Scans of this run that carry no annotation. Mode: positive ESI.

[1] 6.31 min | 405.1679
m/z	103.062	108.080	114.089	133.063	134.067	135.079	139.009	149.135	171.102	184.892	203.070	282.915	291.221	304.066	307.159	341.220	342.087	361.297
INTENSITY	31	26	28	100	23	26	25	33	27	25	24	23	24	22	29	24	22	25

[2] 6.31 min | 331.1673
m/z	138.096	175.895	177.024	181.949	200.148	220.927	238.127	240.268	244.727	250.865	254.037	271.115	283.156	301.365	314.201	322.754	329.190
INTENSITY	35	41	39	39	47	34	29	100	50	36	26	25	39	5	61	36	29

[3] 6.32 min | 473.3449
m/z	144.993	162.017	167.055	173.003	186.922	193.048	249.065	266.102	285.273	289.840	290.827	304.240	388.070	388.462	391.055	457.333	470.913	473.343
INTENSITY	7	7	6	8	6	6	6	5	6	5	6	6	6	6	5	6	6	100

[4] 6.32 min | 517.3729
m/z	107.966	113.063	217.039	246.183	250.178	303.151	309.232	314.783	356.775	368.388	401.946	402.054	430.303	444.800	453.252	457.682	473.850	517.369
INTENSITY	11	20	16	14	10	14	11	18	14	10	10	14	14	13	15	12	10	100

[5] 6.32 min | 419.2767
m/z	173.134	190.961	230.094	230.151	235.084	289.149	291.717	293.141	294.101	307.142	315.829	331.219	333.792	353.201	357.200	384.018	399.293	419.272
INTENSITY	21	15	28	17	19	14	15	22	16	22	20	21	23	18	16	30	19	100

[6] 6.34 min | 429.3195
m/z	123.118	150.094	154.919	158.896	165.156	228.222	241.876	269.773	276.937	297.823	311.338	344.221	365.292	368.891	392.181	392.449	426.241	429.317
INTENSITY	11	6	7	6	8	7	6	8	6	7	6	6	6	6	6	7	6	100

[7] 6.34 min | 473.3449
m/z	47.930	87.058	95.087	123.114	165.968	169.054	173.134	175.151	178.997	195.932	201.165	235.866	280.846	280.996	301.133	305.164	370.897	473.346
INTENSITY	8	8	7	8	8	7	7	7	8	7	8	7	7	7	7	8	7	100

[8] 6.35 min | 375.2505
m/z	102.094	110.102	132.044	146.095	157.060	179.045	198.128	200.125	229.095	242.034	244.895	263.184	295.187	296.197	311.296	342.197	344.229	345.093
INTENSITY	66	68	50	100	84	84	78	70	62	54	78	68	66	84	64	72	58	62

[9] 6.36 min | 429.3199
m/z	102.092	121.946	139.992	190.089	198.131	202.111	202.897	235.893	250.079	261.137	283.149	284.185	311.286	338.928	372.175	394.245	427.277	429.315
INTENSITY	14	12	11	12	12	18	16	12	15	18	19	18	18	14	14	13	12	100

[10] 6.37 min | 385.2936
m/z	119.884	123.131	140.919	150.951	155.063	165.868	193.045	194.930	208.052	302.149	309.137	311.187	323.233	337.204	365.961	366.076	380.802	385.291
INTENSITY	16	20	22	18	18	15	16	21	16	20	15	16	18	19	24	20	16	100

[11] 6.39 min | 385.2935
m/z	52.994	99.969	107.089	116.107	134.060	153.079	170.153	188.064	233.843	242.921	244.095	250.984	265.106	277.119	301.130	348.392	383.219	385.292
INTENSITY	20	16	26	23	18	20	23	16	19	20	18	16	20	19	22	17	17	100

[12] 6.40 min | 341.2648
m/z	110.979	114.094	145.087	170.917	172.101	177.907	181.125	187.113	194.092	240.131	260.103	269.133	298.205	313.143	316.849	339.218	339.357	341.264
INTENSITY	39	48	41	39	27	42	69	42	100	29	30	32	32	37	31	41	32	61

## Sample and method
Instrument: maXis
Preparation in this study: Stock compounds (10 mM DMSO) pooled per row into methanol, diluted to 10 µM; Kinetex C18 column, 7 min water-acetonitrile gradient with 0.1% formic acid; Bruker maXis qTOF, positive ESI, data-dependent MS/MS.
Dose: 10 µM
Run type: standard
Extract: methanol
Title: NIH Pharmacologically Active Library
